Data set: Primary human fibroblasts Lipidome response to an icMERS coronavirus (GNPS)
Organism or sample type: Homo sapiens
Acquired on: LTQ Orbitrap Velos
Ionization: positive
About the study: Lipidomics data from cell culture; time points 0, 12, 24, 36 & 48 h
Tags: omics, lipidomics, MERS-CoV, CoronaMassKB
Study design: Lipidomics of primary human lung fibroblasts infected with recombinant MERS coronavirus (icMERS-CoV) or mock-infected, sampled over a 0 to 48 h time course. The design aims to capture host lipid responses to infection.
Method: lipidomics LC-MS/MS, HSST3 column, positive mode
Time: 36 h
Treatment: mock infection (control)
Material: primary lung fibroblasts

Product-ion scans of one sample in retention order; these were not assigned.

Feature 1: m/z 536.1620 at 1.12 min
# peak_mz	intensity
149.044	522
167.055	151
221.083	104
223.063	96
281.050	595
299.061	999
341.017	80
344.975	205
359.028	161
415.035	458

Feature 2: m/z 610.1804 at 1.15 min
# peak_mz	intensity
149.044	164
221.083	246
239.094	159
281.050	126
285.009	275
299.061	210
355.069	999
400.983	106
415.035	111
418.994	77

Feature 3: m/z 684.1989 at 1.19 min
# peak_mz	intensity
149.044	272
221.084	354
225.042	302
239.094	209
285.009	218
299.061	176
341.017	498
355.069	617
359.027	999
429.087	366

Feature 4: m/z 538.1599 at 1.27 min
# peak_mz	intensity
149.044	780
151.041	242
167.055	247
281.051	510
283.047	556
299.061	833
300.061	378
301.058	999
346.973	268
417.034	763

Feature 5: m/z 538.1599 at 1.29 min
# peak_mz	intensity
281.087	80
282.021	31
283.019	116
504.234	22
505.140	361
520.082	61
521.144	999
521.746	31

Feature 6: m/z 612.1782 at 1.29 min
# peak_mz	intensity
149.044	225
221.083	290
239.094	168
285.009	238
287.006	190
299.061	197
355.069	620
356.070	386
357.066	999
417.033	128

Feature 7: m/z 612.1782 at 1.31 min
# peak_mz	intensity
221.138	37
281.041	62
355.094	524
356.105	377
357.112	999
371.166	47
372.144	39
373.216	62
579.288	123
595.227	85

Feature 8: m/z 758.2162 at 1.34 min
# peak_mz	intensity
149.044	450
221.083	307
225.042	251
281.050	612
299.061	999
341.017	287
355.069	509
359.027	623
415.035	523
429.087	303

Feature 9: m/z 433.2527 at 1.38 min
# peak_mz	intensity
98.984	999
208.952	203
210.949	272
212.947	30
258.071	12
320.919	43
322.917	24

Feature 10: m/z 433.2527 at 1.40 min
# peak_mz	intensity
208.980	56
210.894	86
318.984	145
320.889	999
321.950	54
322.987	759
345.148	45
372.979	48
415.138	177
416.260	116

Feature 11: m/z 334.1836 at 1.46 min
# peak_mz	intensity
101.101	188
109.109	254
113.087	228
204.162	180
257.209	292
271.148	389
275.057	188
299.206	343
316.252	520
317.239	999

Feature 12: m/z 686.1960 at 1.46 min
# peak_mz	intensity
221.083	550
225.042	433
343.015	455
355.069	778
357.066	896
359.027	924
360.029	509
361.025	933
429.088	432
431.086	999

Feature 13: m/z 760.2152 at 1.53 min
# peak_mz	intensity
149.044	625
221.083	409
281.050	493
299.061	999
300.061	363
301.058	416
357.066	365
359.028	470
361.025	378
417.034	538

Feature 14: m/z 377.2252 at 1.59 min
# peak_mz	intensity
265.226	158
279.017	224
317.061	257
319.313	449
333.042	267
335.061	159
341.410	237
349.214	180
359.267	999
360.180	329

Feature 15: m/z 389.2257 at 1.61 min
# peak_mz	intensity
269.111	284
317.246	217
329.217	731
345.165	199
346.023	362
353.125	359
354.241	352
361.008	282
371.150	999
372.167	848

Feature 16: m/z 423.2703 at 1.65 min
# peak_mz	intensity
253.202	126
308.994	85
345.170	141
363.106	423
375.379	140
378.213	82
379.037	410
398.857	85
405.313	999
406.274	160

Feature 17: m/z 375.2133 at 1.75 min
# peak_mz	intensity
155.164	171
163.164	107
187.185	140
207.251	106
315.229	348
318.078	125
329.364	132
331.240	134
357.228	999
358.285	489

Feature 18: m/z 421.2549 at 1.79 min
# peak_mz	intensity
259.186	84
277.201	103
349.239	94
361.109	141
362.294	107
363.249	158
377.188	164
385.406	148
403.235	999
404.345	305

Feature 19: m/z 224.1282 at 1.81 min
# peak_mz	intensity
60.042	104
153.103	93
165.043	233
167.121	90
178.067	565
183.030	101
188.132	143
196.153	117
206.110	999
207.111	153

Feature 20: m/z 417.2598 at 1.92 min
# peak_mz	intensity
260.943	187
329.201	286
357.168	688
359.001	202
373.106	260
374.180	183
399.346	999
400.078	268
401.166	178
408.663	266

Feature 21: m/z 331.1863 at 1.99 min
# peak_mz	intensity
253.051	742
255.095	246
257.121	93
267.303	120
271.096	160
285.231	113
287.195	85
296.165	114
313.110	999
314.264	297

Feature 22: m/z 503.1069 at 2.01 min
# peak_mz	intensity
221.087	75
281.050	999
341.114	215
371.290	58
415.133	301
416.926	63
459.097	114
484.706	132
485.345	173
486.231	163

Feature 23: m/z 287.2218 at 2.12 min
# peak_mz	intensity
139.045	78
177.145	884
189.108	94
225.031	119
227.009	160
229.165	171
243.087	194
259.220	100
269.225	999
270.122	217

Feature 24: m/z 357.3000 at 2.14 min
# peak_mz	intensity
115.020	374
133.026	197
227.232	104
245.181	999
245.861	110
297.224	134
299.063	138
304.138	102
339.172	672
340.128	614

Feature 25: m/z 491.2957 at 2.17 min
# peak_mz	intensity
359.207	244
391.128	209
403.236	298
431.297	292
433.488	434
446.792	358
455.263	513
473.287	999
474.119	332
476.299	261

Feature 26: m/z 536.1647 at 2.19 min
# peak_mz	intensity
149.045	483
167.055	151
221.084	102
223.063	94
281.051	604
299.061	999
341.017	91
344.975	199
359.028	163
415.036	468

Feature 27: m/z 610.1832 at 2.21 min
# peak_mz	intensity
149.044	164
221.084	262
239.094	152
281.050	129
285.009	269
299.061	215
355.069	999
400.983	113
415.035	104
418.994	72

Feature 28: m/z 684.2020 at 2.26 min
# peak_mz	intensity
149.044	272
221.083	323
225.042	291
239.094	213
285.009	205
299.061	187
341.016	514
355.069	562
359.027	999
429.087	345

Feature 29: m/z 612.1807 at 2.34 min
# peak_mz	intensity
149.044	224
221.083	266
239.094	183
285.009	250
287.006	190
299.061	181
301.058	165
355.069	618
356.069	399
357.066	999

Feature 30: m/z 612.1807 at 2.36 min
# peak_mz	intensity
281.138	51
283.158	49
355.115	574
356.121	370
357.107	999
358.012	34
371.143	45
373.238	50
579.281	107
595.275	98

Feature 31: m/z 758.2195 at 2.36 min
# peak_mz	intensity
149.044	518
221.083	353
225.042	228
281.050	538
299.061	999
341.017	322
355.069	490
359.027	625
415.036	610
429.088	355

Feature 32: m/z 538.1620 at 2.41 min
# peak_mz	intensity
149.044	756
151.041	205
167.055	209
281.051	466
283.047	530
299.061	842
300.061	354
301.058	999
346.973	224
417.033	757

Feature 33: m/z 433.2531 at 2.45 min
# peak_mz	intensity
98.984	999
208.952	216
210.949	288
212.946	32
320.917	43
322.915	31
363.023	16
402.917	11

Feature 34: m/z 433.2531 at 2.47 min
# peak_mz	intensity
209.035	58
211.034	67
318.997	157
320.931	999
322.124	92
322.970	712
323.906	38
389.423	36
415.302	108
416.416	68

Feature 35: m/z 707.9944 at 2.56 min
# peak_mz	intensity
180.201	229
197.032	191
560.279	263
609.237	203
610.055	344
663.609	421
673.546	210
689.535	550
690.561	666
691.501	999

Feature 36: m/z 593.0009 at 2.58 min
# peak_mz	intensity
495.016	446
529.428	311
549.192	456
550.786	519
557.173	369
558.196	751
574.601	945
575.457	999
576.407	838
585.034	341

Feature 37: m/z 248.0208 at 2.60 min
# peak_mz	intensity
132.137	98
152.840	106
156.110	114
159.187	175
188.191	181
203.200	120
204.153	167
220.153	103
230.265	999
231.127	951

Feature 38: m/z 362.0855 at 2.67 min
# peak_mz	intensity
135.987	999
299.203	24
302.196	27
317.219	25
326.238	26
327.245	61
330.168	26
343.234	24
344.160	174
345.124	130

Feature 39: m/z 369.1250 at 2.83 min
# peak_mz	intensity
160.023	308
161.016	234
162.028	999
208.074	171
209.048	53
210.158	58
234.134	91
323.253	48
337.132	303
351.269	170

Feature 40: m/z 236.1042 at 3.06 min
# peak_mz	intensity
97.066	85
178.026	35
190.105	10
194.163	13
201.186	16
208.213	12
217.118	37
218.151	125
219.057	999
219.754	49

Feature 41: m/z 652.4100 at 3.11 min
# peak_mz	intensity
488.031	94
547.501	11
570.129	146
571.151	15
591.383	15
592.203	21
635.443	999
636.539	11

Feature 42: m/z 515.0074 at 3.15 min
# peak_mz	intensity
104.992	365
186.995	999
268.998	539

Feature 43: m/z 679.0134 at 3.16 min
# peak_mz	intensity
104.992	106
186.995	431
268.998	999
351.002	16

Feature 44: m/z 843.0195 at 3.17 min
# peak_mz	intensity
433.056	13
515.042	205
597.056	61
677.512	16
679.012	999
679.663	40
759.521	12
760.993	401

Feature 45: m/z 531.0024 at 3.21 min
# peak_mz	intensity
104.992	147
120.987	14
144.985	261
186.995	324
202.969	11
203.065	55
226.987	999
241.003	21
268.998	232
308.990	20

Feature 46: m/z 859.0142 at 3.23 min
# peak_mz	intensity
515.215	164
529.552	186
557.566	249
784.536	226
799.403	208
801.191	359
815.197	999
821.088	220
827.540	167
841.776	624

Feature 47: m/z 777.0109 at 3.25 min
# peak_mz	intensity
417.386	257
455.338	268
631.488	277
695.039	439
718.897	482
728.603	271
733.172	999
739.127	239
759.511	435
768.497	253

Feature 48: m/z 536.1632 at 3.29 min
# peak_mz	intensity
149.044	496
167.055	144
221.084	102
223.063	101
281.050	570
299.061	999
341.017	83
344.975	196
359.028	161
415.036	442

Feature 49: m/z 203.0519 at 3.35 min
# peak_mz	intensity
78.981	85
128.118	200
143.116	999
144.043	750
159.100	224
161.188	561
167.114	46
168.152	126
184.029	64

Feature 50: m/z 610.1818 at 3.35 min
# peak_mz	intensity
149.044	155
221.083	243
239.094	166
281.050	120
285.009	258
299.061	216
355.069	999
400.983	102
415.035	96
418.994	72

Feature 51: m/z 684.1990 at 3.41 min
# peak_mz	intensity
149.044	276
221.083	333
225.042	291
239.094	224
285.009	195
299.061	139
341.017	502
355.069	572
359.027	999
429.087	394

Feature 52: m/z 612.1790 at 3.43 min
# peak_mz	intensity
149.044	218
221.083	280
239.094	197
285.009	249
287.006	206
299.061	193
301.058	154
355.069	620
356.069	401
357.066	999

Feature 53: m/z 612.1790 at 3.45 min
# peak_mz	intensity
221.068	58
223.130	37
281.091	39
355.120	509
356.088	409
357.101	999
371.223	39
373.220	61
579.181	97
595.207	95

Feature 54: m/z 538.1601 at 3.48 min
# peak_mz	intensity
149.044	999
151.041	263
167.055	249
281.050	483
283.047	564
299.061	837
300.061	404
301.058	957
346.973	396
417.033	282

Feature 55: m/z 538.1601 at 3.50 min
# peak_mz	intensity
281.094	83
282.029	44
283.032	104
504.163	21
505.192	336
521.153	999
522.067	21

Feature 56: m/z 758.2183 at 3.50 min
# peak_mz	intensity
149.044	507
221.084	352
225.042	254
281.050	616
299.061	999
341.017	326
355.069	464
359.028	654
415.036	574
429.088	310

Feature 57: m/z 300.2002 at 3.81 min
# peak_mz	intensity
100.100	999
186.137	16
201.080	352
202.083	61
242.183	18
251.176	20
254.217	15
268.161	42
282.143	133
283.166	345

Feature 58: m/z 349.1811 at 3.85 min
# peak_mz	intensity
217.114	66
233.215	49
234.135	53
247.256	46
289.231	47
291.171	70
317.224	120
331.289	344
332.279	157
340.402	999

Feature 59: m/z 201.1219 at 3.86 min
# peak_mz	intensity
74.029	567
123.062	120
138.104	687
153.112	187
156.099	501
168.101	277
171.103	999
173.141	135
183.054	508
184.155	123

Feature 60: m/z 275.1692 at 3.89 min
# peak_mz	intensity
59.066	999
140.096	36
141.111	31
157.125	33
215.205	96
216.087	37
240.162	223
247.224	68
257.201	384
258.212	986

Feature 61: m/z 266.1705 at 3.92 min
# peak_mz	intensity
178.124	153
179.069	134
209.024	149
210.053	61
220.246	130
222.169	51
234.127	94
248.190	472
249.116	154
266.175	999

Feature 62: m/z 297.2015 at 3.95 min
# peak_mz	intensity
151.072	71
165.088	112
195.098	819
213.109	24
227.125	810
233.150	10
245.135	20
265.176	31
297.203	999

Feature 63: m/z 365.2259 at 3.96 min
# peak_mz	intensity
183.089	135
227.203	125
233.238	166
265.281	150
277.203	218
287.308	147
302.306	117
329.333	204
333.327	287
347.321	999

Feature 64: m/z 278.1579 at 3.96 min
# peak_mz	intensity
106.886	316
111.004	207
127.060	205
129.091	999
130.156	179
174.148	436
192.159	898
210.153	191
218.154	490
256.766	191

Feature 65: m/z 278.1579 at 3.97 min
# peak_mz	intensity
115.124	216
125.102	154
129.087	279
192.188	346
204.166	227
215.083	999
218.239	153
243.139	999
260.196	612
261.218	699

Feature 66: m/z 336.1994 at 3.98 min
# peak_mz	intensity
115.031	208
123.109	294
169.091	188
201.071	248
242.999	213
251.126	202
291.096	278
301.187	576
318.183	387
319.183	999

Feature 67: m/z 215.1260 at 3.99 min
# peak_mz	intensity
97.070	999
121.099	198
123.041	522
137.111	130
138.099	136
155.151	178
156.179	142
157.067	175
181.156	233
197.078	281

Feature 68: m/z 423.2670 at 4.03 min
# peak_mz	intensity
321.207	116
349.161	124
363.209	350
365.205	271
379.251	136
391.212	476
404.655	176
405.297	832
406.129	172
414.767	999

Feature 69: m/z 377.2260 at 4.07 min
# peak_mz	intensity
227.228	129
251.186	119
271.244	84
303.230	139
319.264	94
329.225	87
331.288	105
345.164	999
359.262	439
360.326	120

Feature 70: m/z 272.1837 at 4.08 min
# peak_mz	intensity
123.157	42
140.126	70
195.081	183
196.072	462
197.061	42
214.210	66
240.166	36
242.138	52
254.190	110
255.133	999

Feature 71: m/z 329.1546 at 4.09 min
# peak_mz	intensity
123.041	131
137.057	197
138.065	53
181.083	133
183.062	224
195.098	65
197.078	230
239.088	41
255.119	514
329.156	999

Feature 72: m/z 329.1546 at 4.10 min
# peak_mz	intensity
123.070	77
136.984	335
181.070	188
183.000	254
195.043	161
197.045	337
237.146	55
239.103	82
255.085	999
311.288	61

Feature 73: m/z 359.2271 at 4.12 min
# peak_mz	intensity
123.041	568
137.057	382
143.117	999
179.068	99
197.078	379
211.093	395
255.118	123
271.113	330
271.151	73
285.130	222

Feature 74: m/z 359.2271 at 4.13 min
# peak_mz	intensity
122.977	52
137.066	41
143.053	999
197.086	67
211.061	104
255.188	48
271.065	175
285.125	96
341.166	77
342.206	95

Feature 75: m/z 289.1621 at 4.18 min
# peak_mz	intensity
113.076	98
191.225	109
215.217	208
229.098	143
243.216	120
244.153	184
247.206	98
257.173	220
271.210	999
272.293	817

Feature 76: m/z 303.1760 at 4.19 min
# peak_mz	intensity
106.879	52
115.974	44
155.067	59
163.070	86
172.171	63
174.967	54
185.789	47
239.126	70
282.904	52
303.177	999

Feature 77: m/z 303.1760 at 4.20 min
# peak_mz	intensity
137.095	72
211.040	95
240.212	99
243.076	70
255.174	129
257.196	100
259.317	84
271.259	999
285.225	715
286.199	277

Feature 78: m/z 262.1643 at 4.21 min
# peak_mz	intensity
97.064	24
98.060	277
111.068	38
113.083	50
138.091	185
155.106	49
156.101	82
172.096	48
187.120	28
217.117	999

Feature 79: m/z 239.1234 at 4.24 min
# peak_mz	intensity
133.084	23
163.109	999
177.198	17
179.124	18
181.113	30
193.159	21
207.221	37
209.146	228
221.178	143
222.094	35

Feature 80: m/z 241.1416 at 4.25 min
# peak_mz	intensity
139.112	61
151.125	19
165.144	25
168.170	19
181.127	26
195.224	32
205.150	67
209.138	155
223.187	999
224.224	107

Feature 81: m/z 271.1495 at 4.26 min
# peak_mz	intensity
113.060	11
139.072	13
156.137	14
163.072	999
165.088	92
195.098	982
197.078	20
241.140	40
271.150	80

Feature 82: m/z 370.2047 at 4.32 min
# peak_mz	intensity
89.019	38
133.002	67
177.089	152
221.091	52
265.128	224
309.128	19
338.294	19
352.386	55
353.175	999
354.065	20

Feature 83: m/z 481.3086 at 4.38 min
# peak_mz	intensity
157.135	131
369.312	335
387.194	361
405.302	410
421.326	74
423.408	197
449.363	86
463.342	320
464.378	101
472.955	999

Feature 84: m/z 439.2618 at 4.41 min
# peak_mz	intensity
267.183	342
351.303	352
365.293	215
375.237	270
379.192	550
381.183	570
383.209	196
407.318	320
409.263	283
421.290	999

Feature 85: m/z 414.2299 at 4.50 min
# peak_mz	intensity
89.033	28
133.038	108
177.121	66
221.085	160
265.135	62
309.196	191
353.255	42
396.396	66
397.238	999
398.113	26

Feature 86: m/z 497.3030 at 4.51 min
# peak_mz	intensity
151.072	165
163.072	171
165.088	76
195.098	999
207.098	29
209.114	25
227.124	95
239.124	229
241.140	53
271.151	324

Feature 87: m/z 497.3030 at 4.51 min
# peak_mz	intensity
195.039	97
239.078	51
271.124	335
315.306	110
421.264	33
433.242	88
439.372	35
465.286	999
479.399	43
488.593	104

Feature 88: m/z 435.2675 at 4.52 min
# peak_mz	intensity
98.984	999
140.143	48
181.083	34
195.100	44
197.077	52
208.953	41
210.949	157
227.126	39
255.120	90
314.015	34

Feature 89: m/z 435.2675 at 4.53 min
# peak_mz	intensity
211.053	222
320.988	363
322.935	999
325.010	434
377.318	331
403.246	273
417.351	672
418.307	187
426.197	199
426.877	258

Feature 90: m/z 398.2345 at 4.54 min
# peak_mz	intensity
267.234	130
295.267	246
301.127	110
329.214	225
337.324	176
338.372	367
363.306	990
366.136	223
380.337	999
381.250	550

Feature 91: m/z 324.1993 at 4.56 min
# peak_mz	intensity
140.144	585
293.131	999
303.711	319
306.247	560

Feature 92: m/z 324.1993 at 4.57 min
# peak_mz	intensity
180.182	232
185.181	134
240.137	226
265.261	163
288.123	268
289.249	127
292.184	207
296.273	130
306.276	999
307.132	804

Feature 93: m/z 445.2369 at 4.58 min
# peak_mz	intensity
137.035	136
181.082	405
195.120	819
237.173	163
239.154	198
253.156	696
311.216	447
313.224	470
371.263	999
429.083	858

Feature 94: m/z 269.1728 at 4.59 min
# peak_mz	intensity
109.101	222
123.116	177
163.148	221
165.090	210
165.163	441
205.158	165
209.153	844
233.153	213
251.163	398
269.172	999

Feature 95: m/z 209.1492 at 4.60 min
# peak_mz	intensity
127.072	26
135.080	24
139.072	587
149.096	21
151.075	18
163.111	24
167.106	22
180.124	23
191.106	33
209.150	999

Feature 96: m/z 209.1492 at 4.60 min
# peak_mz	intensity
135.138	26
139.069	999
149.123	50
151.085	60
163.097	69
167.070	60
173.135	32
177.136	29
181.235	114
191.109	459

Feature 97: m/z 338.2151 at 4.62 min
# peak_mz	intensity
106.883	691
109.100	343
131.070	413
181.815	347
207.251	397
214.854	419
225.852	379
254.113	999
280.160	770
320.187	650

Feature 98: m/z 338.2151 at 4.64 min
# peak_mz	intensity
115.084	216
123.114	400
141.092	171
250.159	158
254.183	237
280.221	357
303.259	318
306.213	250
320.237	999
321.197	644

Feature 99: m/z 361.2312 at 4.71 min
# peak_mz	intensity
195.150	235
197.151	295
213.138	372
229.155	203
255.158	500
287.200	488
326.190	221
329.213	317
343.200	999
344.170	461

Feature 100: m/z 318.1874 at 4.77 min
# peak_mz	intensity
99.061	146
102.140	231
103.135	161
113.062	129
123.156	225
156.995	278
243.179	114
283.202	368
300.234	425
301.137	999
